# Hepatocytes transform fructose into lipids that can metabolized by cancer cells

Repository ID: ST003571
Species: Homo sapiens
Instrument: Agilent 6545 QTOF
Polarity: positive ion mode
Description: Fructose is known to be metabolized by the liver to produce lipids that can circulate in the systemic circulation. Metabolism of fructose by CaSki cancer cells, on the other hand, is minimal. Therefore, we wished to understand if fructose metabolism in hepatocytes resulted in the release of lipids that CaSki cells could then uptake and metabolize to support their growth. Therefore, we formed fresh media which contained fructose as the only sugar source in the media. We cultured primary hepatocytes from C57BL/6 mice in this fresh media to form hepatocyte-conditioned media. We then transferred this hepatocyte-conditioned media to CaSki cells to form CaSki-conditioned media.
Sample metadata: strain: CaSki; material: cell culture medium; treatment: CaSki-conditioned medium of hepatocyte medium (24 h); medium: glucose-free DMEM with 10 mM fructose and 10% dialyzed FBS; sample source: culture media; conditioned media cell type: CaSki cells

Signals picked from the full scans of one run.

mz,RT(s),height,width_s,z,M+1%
239.2,1593,6.3e2,13,-,-
722.5,1593,3.9e2,14,-,-
488.4,1593,4.6e2,28,-,-
908.6,1594,3.4e2,14,-,-
980.6,1594,3.6e2,8,-,-
832.5,1594,2.6e2,5,-,-
788.5,1597,2.6e2,6,-,-
656.4,1600,2.9e2,6,-,-
526.4,1601,2.7e2,2,-,-
864.5,1602,3.2e2,9,-,-
502.4,1603,5.6e2,8,-,-
678.5,1603,3.2e2,7,-,-
590.4,1609,3.2e2,5,-,-
656.4,1609,3.1e2,6,-,-
908.6,1610,3.1e2,7,-,-
672.4,1611,4.3e2,18,-,-
530.4,1614,3.0e2,7,-,-
